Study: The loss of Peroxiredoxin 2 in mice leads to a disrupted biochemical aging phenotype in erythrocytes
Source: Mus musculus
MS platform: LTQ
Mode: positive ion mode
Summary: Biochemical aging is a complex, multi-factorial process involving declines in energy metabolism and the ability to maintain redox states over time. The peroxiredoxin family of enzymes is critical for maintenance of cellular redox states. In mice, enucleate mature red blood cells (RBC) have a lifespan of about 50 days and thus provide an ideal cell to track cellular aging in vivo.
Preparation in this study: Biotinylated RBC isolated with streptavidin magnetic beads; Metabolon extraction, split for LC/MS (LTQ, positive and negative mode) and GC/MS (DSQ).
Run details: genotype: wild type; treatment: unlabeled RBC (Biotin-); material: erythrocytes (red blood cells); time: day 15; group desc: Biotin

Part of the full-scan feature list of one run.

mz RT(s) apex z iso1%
852.5 309 9.9e3 - -
320.2 310 5.2e4 - -
536.7 310 2.1e4 - -
718.3 310 2.0e4 - -
560.6 310 1.9e4 - -
451.3 310 1.9e4 - -
238.2 310 1.7e4 - -
494.9 310 1.6e4 - -
672.8 310 1.6e4 - -
486.2 310 1.5e4 - -
642.2 310 1.4e4 - -
580.3 310 1.4e4 - -
700.8 310 6.1e4 - -
292.1 310 6.0e4 - -
270.1 310 5.3e4 - -
510.5 310 5.3e4 - -
702.0 310 5.1e4 - -
243.2 310 4.6e4 - -
477.9 310 4.5e4 - -
276.2 310 4.4e4 - -
436.6 310 4.2e4 - -
318.2 310 3.5e4 - -
616.3 310 3.4e4 - -
621.4 310 3.4e4 1 47
504.2 310 3.1e4 - -
392.1 310 3.0e4 - -
469.4 310 3.0e4 - -
290.1 310 2.9e4 - -
700.0 310 2.4e4 - -
617.4 310 2.3e4 - -
295.2 310 2.3e4 - -
644.6 310 2.2e4 - -
479.9 310 2.0e4 1 45
554.2 310 2.0e4 - -
471.3 310 1.8e4 - -
725.2 310 1.6e4 - -
495.3 310 1.4e4 - -
729.0 310 1.3e4 - -
816.5 310 1.3e4 - -
351.4 310 4.2e4 - -
286.1 310 2.8e4 - -
591.2 310 2.0e4 - -
840.2 310 1.6e4 - -
541.1 310 1.5e4 - -
826.5 310 7.8e3 - -
862.4 310 7.1e3 - -
105.1 310 6.7e3 - -
750.2 311 3.7e4 - -
755.3 311 1.9e4 - -
721.5 311 1.5e4 - -
767.4 311 1.4e4 - -
477.3 311 6.1e4 1 41
472.3 311 6.0e4 - -
794.2 311 5.9e4 1 39
765.3 311 3.9e4 - -
809.6 311 3.7e4 - -
745.2 311 1.8e4 - -
715.1 311 1.7e4 - -
557.8 311 1.1e4 - -
645.5 312 4.5e4 - -
676.3 312 3.6e4 - -
460.0 312 3.3e4 - -
839.1 312 3.0e4 - -
654.9 312 2.3e4 - -
538.1 312 2.0e4 - -
501.1 312 1.9e4 - -
452.2 312 1.4e4 - -
827.8 312 1.2e4 - -
702.3 312 5.9e4 - -
464.0 312 5.1e4 - -
405.2 312 4.2e4 - -
372.4 312 3.3e4 - -
770.6 312 2.8e4 - -
594.3 312 2.1e4 - -
658.5 312 1.9e4 - -
488.3 312 1.9e4 - -
627.2 312 1.5e4 - -
716.8 312 1.5e4 - -
820.5 312 1.3e4 - -
724.7 312 1.2e4 - -
678.4 312 1.2e4 - -
698.1 312 1.2e4 - -
909.4 312 1.1e4 - -
489.4 312 6.0e4 1 26
349.2 312 5.9e4 - -
363.1 312 4.5e4 - -
475.2 312 4.4e4 - -
340.3 312 4.1e4 - -
666.1 312 3.8e4 - -
740.1 312 3.8e4 - -
465.9 312 3.3e4 - -
465.1 312 3.2e4 - -
491.3 312 2.6e4 - -
643.7 312 2.5e4 - -
724.1 312 2.1e4 - -
732.0 312 1.7e4 - -
722.4 312 1.5e4 - -
630.2 312 1.3e4 - -
139.2 312 1.1e4 - -
319.5 313 3.9e4 - -
674.4 313 2.6e4 - -
800.3 313 2.6e4 - -
735.7 313 1.9e4 - -
457.1 313 1.8e4 - -
807.7 313 1.7e4 - -
486.4 313 1.3e4 - -
591.9 313 1.2e4 - -
569.4 313 1.1e4 - -
235.2 313 4.7e4 - -
438.9 313 4.3e4 - -
228.4 313 4.2e4 - -
239.2 313 4.0e4 - -
281.2 313 3.7e4 - -
679.6 313 2.7e4 - -
371.3 313 2.1e4 - -
711.5 313 2.0e4 - -
221.2 313 1.7e4 - -
429.3 313 1.6e4 - -
559.3 313 1.2e4 - -
615.3 313 1.1e4 - -
790.3 313 4.9e4 - -
791.5 313 4.6e4 - -
237.2 313 2.2e4 - -
212.2 313 2.1e4 - -
808.3 313 2.0e4 - -
517.5 313 2.0e4 - -
640.4 313 1.3e4 - -
638.3 313 1.3e4 - -
773.4 313 6.0e3 - -
366.3 314 4.3e4 - -
207.2 314 3.1e4 - -
550.2 314 2.8e4 - -
157.2 314 2.7e4 - -
350.2 314 2.7e4 - -
499.3 314 1.7e4 - -
822.5 314 1.5e4 - -
684.1 314 1.2e4 - -
727.7 314 1.0e4 - -
291.3 314 5.5e4 - -
242.2 314 4.0e4 - -
211.2 314 3.2e4 - -
502.1 314 2.7e4 - -
759.6 314 2.6e4 - -
331.2 314 2.3e4 - -
483.2 314 2.2e4 - -
578.3 314 1.9e4 - -
756.5 314 1.9e4 - -
708.3 314 1.7e4 - -
500.1 314 1.6e4 - -
610.3 314 1.4e4 - -
613.6 314 1.0e4 - -
660.3 315 5.3e4 1 38
265.2 315 4.2e4 - -
446.4 315 3.5e4 - -
714.7 315 2.9e4 - -
830.4 315 2.2e4 - -
252.2 315 1.9e4 - -
512.2 315 1.9e4 - -
133.1 315 1.8e4 - -
481.2 315 1.8e4 - -
127.2 315 1.4e4 - -
904.0 315 1.3e4 - -
192.1 315 1.2e4 - -
529.2 315 1.1e4 - -
213.2 315 5.7e4 - -
245.2 315 5.0e4 - -
422.3 315 4.4e4 - -
782.6 315 2.8e4 - -
682.6 315 2.4e4 - -
601.4 315 2.2e4 1 50
833.2 315 2.0e4 - -
690.5 315 1.8e4 - -
596.4 315 1.7e4 - -
189.2 315 1.7e4 - -
216.1 315 1.7e4 - -
709.8 315 1.5e4 - -
524.3 315 1.5e4 - -
665.4 315 1.5e4 - -
714.3 315 1.5e4 - -
656.6 315 1.5e4 - -
520.1 315 1.4e4 - -
849.6 315 1.2e4 - -
737.9 315 1.2e4 - -
515.3 315 1.0e4 - -
628.5 315 9.7e3 - -
217.2 315 3.4e4 - -
806.8 315 3.2e4 - -
270.2 315 2.6e4 - -
867.1 315 2.5e4 - -
590.0 315 2.5e4 - -
591.3 315 2.5e4 - -
530.2 315 2.3e4 - -
685.0 315 2.2e4 - -
214.3 315 1.6e4 - -
670.9 315 1.5e4 - -
635.4 315 1.4e4 - -
641.2 315 1.3e4 - -
693.3 315 1.2e4 - -
276.0 316 5.8e4 - -
830.9 316 5.1e4 - -
388.2 316 3.4e4 - -
438.2 316 3.0e4 - -
828.0 316 2.9e4 - -
509.4 316 2.2e4 - -
806.0 316 2.1e4 - -
231.1 316 1.9e4 - -
233.3 316 1.8e4 - -
737.6 316 1.6e4 - -
218.1 316 1.6e4 - -
781.0 316 1.5e4 - -
706.3 316 1.2e4 - -
490.3 316 1.0e4 - -
557.3 316 8.1e3 - -
440.2 316 6.1e4 - -
439.3 316 6.1e4 - -
862.2 316 5.5e4 - -
762.3 316 5.2e4 - -
856.4 316 4.6e4 - -
404.3 316 4.2e4 - -
267.2 316 3.9e4 - -
875.2 316 2.5e4 1 72
873.7 316 2.2e4 - -
600.3 316 2.0e4 - -
877.5 316 1.8e4 - -
473.4 316 1.8e4 - -
574.3 316 1.8e4 - -
527.5 316 1.5e4 - -
549.4 316 1.4e4 - -
842.6 316 1.2e4 - -
422.5 317 6.0e4 - -
572.2 317 3.3e4 - -
373.2 317 3.3e4 - -
406.5 317 2.5e4 - -
573.3 317 2.0e4 - -
544.3 317 2.0e4 - -
158.2 317 1.7e4 - -
227.2 317 5.8e4 - -
412.1 317 5.7e4 - -
830.6 317 4.9e4 - -
829.6 317 4.7e4 - -
481.4 317 3.1e4 - -
838.2 317 3.0e4 - -
405.6 317 2.9e4 - -
703.5 317 2.8e4 1 66
296.2 317 2.4e4 - -
788.4 317 2.4e4 - -
226.3 317 1.5e4 - -
560.7 317 1.4e4 - -
779.6 317 1.2e4 - -
713.1 318 5.7e4 1 57
372.1 318 5.4e4 - -
828.7 318 3.4e4 - -
510.3 318 3.3e4 - -
712.4 318 3.0e4 - -
721.8 318 2.2e4 - -
850.9 318 1.7e4 - -
688.4 318 1.7e4 - -
663.8 318 1.5e4 - -
707.7 318 1.4e4 - -
408.3 318 4.7e4 - -
482.1 318 3.7e4 - -
334.2 318 3.3e4 - -
519.8 318 2.9e4 - -
805.2 318 2.8e4 - -
798.5 318 2.7e4 - -
720.9 318 2.7e4 - -
294.2 318 2.7e4 - -
766.5 318 2.7e4 - -
689.5 318 2.4e4 - -
568.6 318 2.3e4 - -
698.5 318 2.2e4 - -
605.5 318 1.9e4 - -
694.8 318 1.9e4 - -
850.6 318 1.5e4 - -
143.1 318 1.1e4 - -
305.4 318 5.1e4 - -
306.2 318 4.9e4 - -
729.9 318 4.4e4 1 38
718.5 318 4.3e4 - -
244.1 318 4.3e4 - -
451.1 318 3.7e4 - -
724.4 318 3.0e4 - -
701.9 318 2.9e4 - -
825.7 318 2.9e4 - -
700.2 318 2.7e4 - -
831.3 318 1.9e4 - -
460.2 318 1.7e4 - -
534.3 318 1.6e4 - -
619.4 318 1.4e4 - -
598.6 318 1.4e4 - -
127.2 318 1.3e4 - -
682.0 318 1.2e4 - -
256.3 319 5.2e4 - -
729.2 319 4.9e4 1 51
728.4 319 3.8e4 - -
374.1 319 2.7e4 - -
184.3 319 2.3e4 - -
696.6 319 2.3e4 - -
738.6 319 1.6e4 - -
588.6 319 1.2e4 - -
769.4 319 5.3e4 - -
196.1 319 4.3e4 - -
672.5 319 3.1e4 - -
802.3 319 3.1e4 - -
690.6 319 2.1e4 - -
531.4 319 1.9e4 - -
777.8 319 1.7e4 - -
824.9 319 1.6e4 - -
726.3 319 1.6e4 - -
495.5 319 1.5e4 - -
266.3 319 1.3e4 - -
811.3 320 5.5e4 - -
727.5 320 4.8e4 - -
464.1 320 4.7e4 - -
532.3 320 4.3e4 - -
630.5 320 4.1e4 1 43
129.2 320 3.8e4 - -
168.1 320 3.7e4 - -
393.3 320 2.9e4 - -
315.2 320 2.8e4 - -
342.3 320 2.8e4 - -
739.7 320 2.6e4 - -
523.7 320 2.5e4 - -
652.4 320 2.2e4 - -
378.2 320 4.5e4 - -
443.3 320 3.9e4 - -
537.9 320 2.5e4 - -
705.8 320 2.2e4 - -
827.6 320 1.8e4 - -
589.7 320 1.8e4 - -
848.3 320 1.7e4 - -
563.3 320 1.6e4 - -
513.3 320 1.5e4 - -
880.4 320 1.4e4 - -
440.1 320 6.0e4 - -
390.4 320 5.4e4 - -
574.3 320 5.0e4 - -
171.2 320 4.4e4 - -
510.2 320 4.2e4 - -
437.2 320 3.3e4 - -
796.5 320 2.7e4 - -
232.1 320 1.9e4 - -
286.1 321 4.9e4 - -
432.4 321 4.2e4 - -
506.2 321 4.0e4 - -
338.1 321 4.0e4 - -
775.6 321 3.5e4 - -
659.9 321 1.9e4 - -
741.4 321 1.9e4 - -
604.5 321 1.9e4 - -
543.4 321 1.5e4 - -
904.0 321 1.5e4 1 58
644.4 321 3.4e4 1 65
505.5 321 2.5e4 - -
797.5 321 2.4e4 - -
801.0 321 2.2e4 - -
638.5 321 2.2e4 - -
803.2 321 1.6e4 - -
646.3 321 4.4e4 - -
439.3 321 3.6e4 - -
461.4 321 3.5e4 - -
253.2 321 2.5e4 - -
537.5 321 2.1e4 - -
712.9 321 2.0e4 - -
781.6 321 2.0e4 - -
183.2 321 2.0e4 - -
160.3 321 1.9e4 - -
616.2 321 1.7e4 - -
497.3 321 1.5e4 - -
337.1 322 4.2e4 - -
650.2 322 3.7e4 1 60
743.5 322 3.6e4 - -
778.4 322 3.4e4 - -
787.7 322 2.8e4 1 62
776.4 322 2.2e4 - -
759.9 322 2.2e4 - -
457.3 322 2.1e4 - -
716.2 322 2.0e4 - -
843.0 322 2.0e4 1 80
561.4 322 1.8e4 - -
621.6 322 1.5e4 - -
842.2 322 1.4e4 - -
670.9 322 1.1e4 - -
271.2 322 5.6e4 - -
387.2 322 5.0e4 - -
500.1 322 4.5e4 - -
241.2 322 4.1e4 - -
317.2 322 4.0e4 - -
689.1 322 3.3e4 1 52
448.2 322 3.0e4 - -
501.2 322 2.7e4 - -
809.1 322 2.4e4 - -
787.4 322 2.0e4 - -
487.3 322 1.9e4 - -
761.2 322 1.7e4 - -
658.5 322 1.6e4 - -
170.2 322 1.5e4 - -
708.5 322 1.5e4 - -
624.5 322 1.4e4 - -
804.5 323 5.9e4 1 68
